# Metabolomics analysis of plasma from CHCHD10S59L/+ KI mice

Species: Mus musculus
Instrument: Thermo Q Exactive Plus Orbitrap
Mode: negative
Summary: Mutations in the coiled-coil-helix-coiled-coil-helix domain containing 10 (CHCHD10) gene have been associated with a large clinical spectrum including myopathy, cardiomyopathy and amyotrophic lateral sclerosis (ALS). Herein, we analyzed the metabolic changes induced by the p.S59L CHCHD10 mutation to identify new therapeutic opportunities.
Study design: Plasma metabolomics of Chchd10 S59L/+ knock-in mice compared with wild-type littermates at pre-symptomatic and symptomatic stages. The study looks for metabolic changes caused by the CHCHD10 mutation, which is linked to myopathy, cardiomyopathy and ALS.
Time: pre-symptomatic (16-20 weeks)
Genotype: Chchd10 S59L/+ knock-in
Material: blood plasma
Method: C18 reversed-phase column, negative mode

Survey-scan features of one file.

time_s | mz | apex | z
61 | 247.750 | 3.1e5 | -
61 | 162.835 | 2.1e5 | -
61 | 298.734 | 1.5e5 | -
61 | 112.984 | 9.9e5 | -
61 | 125.872 | 5.6e5 | -
62 | 163.846 | 8.9e5 | -
62 | 127.869 | 3.9e5 | -
62 | 160.838 | 2.7e5 | -
62 | 210.808 | 2.3e5 | -
62 | 189.870 | 2.0e5 | -
62 | 276.914 | 2.0e5 | -
62 | 170.847 | 1.9e5 | -
62 | 237.765 | 3.8e5 | -
62 | 213.802 | 2.6e5 | -
62 | 242.759 | 2.5e5 | -
62 | 434.580 | 1.9e5 | -
62 | 159.844 | 1.7e5 | -
62 | 217.865 | 9.3e5 | -
62 | 295.737 | 6.9e5 | -
62 | 159.859 | 6.3e5 | -
62 | 173.056 | 4.8e5 | -
62 | 124.890 | 3.8e5 | -
62 | 187.873 | 3.1e5 | -
62 | 289.703 | 2.9e5 | -
62 | 341.684 | 2.3e5 | -
62 | 190.972 | 1.9e5 | -
62 | 219.862 | 1.9e5 | -
62 | 197.734 | 1.7e5 | -
62 | 301.728 | 1.7e5 | -
62 | 432.583 | 1.6e5 | -
62 | 297.734 | 1.1e6 | -
62 | 285.708 | 1.1e6 | -
62 | 161.849 | 9.6e5 | -
62 | 287.706 | 8.1e5 | -
62 | 283.710 | 4.4e5 | -
62 | 349.961 | 2.6e5 | -
62 | 221.902 | 2.3e5 | -
62 | 206.789 | 2.0e5 | -
62 | 244.756 | 2.0e5 | -
63 | 146.081 | 3.1e5 | -
63 | 451.926 | 2.9e5 | -
63 | 437.931 | 2.5e5 | -
63 | 59.433 | 1.7e5 | -
63 | 401.954 | 7.9e5 | -
63 | 335.048 | 5.2e5 | -
63 | 257.880 | 3.2e5 | -
63 | 351.022 | 2.8e5 | -
63 | 453.923 | 2.7e5 | -
63 | 417.928 | 2.2e5 | -
63 | 259.876 | 1.7e5 | -
63 | 255.060 | 4.1e5 | -
63 | 403.951 | 2.6e5 | -
63 | 724.976 | 2.2e5 | -
64 | 353.011 | 2.6e5 | -
64 | 368.985 | 1.8e5 | -
64 | 290.949 | 5.5e5 | -
64 | 115.003 | 4.0e5 | -
64 | 175.072 | 4.0e5 | -
64 | 71.012 | 2.1e5 | -
64 | 463.098 | 2.1e5 | -
64 | 112.014 | 1.6e5 | -
64 | 314.070 | 1.0e6 | 1
64 | 86.023 | 2.0e5 | -
65 | 379.972 | 1.0e6 | -
65 | 138.889 | 8.9e5 | -
65 | 348.999 | 8.1e5 | -
65 | 627.138 | 3.6e5 | -
65 | 290.691 | 2.4e5 | -
65 | 291.222 | 2.2e5 | -
65 | 174.040 | 2.2e5 | -
65 | 291.216 | 9.5e5 | -
65 | 426.986 | 7.3e5 | -
65 | 547.151 | 5.9e5 | -
65 | 88.039 | 5.5e5 | -
65 | 173.008 | 3.7e5 | -
65 | 428.983 | 2.4e5 | -
65 | 86.023 | 2.3e5 | -
65 | 118.997 | 3.1e5 | -
65 | 740.192 | 3.1e5 | -
65 | 521.104 | 3.0e5 | -
65 | 412.991 | 2.9e5 | -
65 | 411.043 | 2.4e5 | -
65 | 643.114 | 2.3e5 | -
66 | 157.061 | 3.5e5 | -
66 | 180.842 | 3.1e5 | -
66 | 118.898 | 3.0e5 | -
66 | 113.925 | 6.5e5 | -
66 | 100.925 | 2.7e5 | -
66 | 171.077 | 2.4e5 | -
66 | 209.030 | 7.2e5 | -
66 | 607.162 | 5.2e5 | -
66 | 178.844 | 3.9e5 | -
66 | 111.008 | 3.4e5 | -
66 | 273.065 | 3.2e5 | -
66 | 381.969 | 3.1e5 | -
66 | 291.478 | 2.4e5 | -
67 | 116.034 | 2.2e5 | -
67 | 290.952 | 1.0e6 | -
67 | 674.041 | 6.0e5 | -
67 | 659.072 | 5.2e5 | -
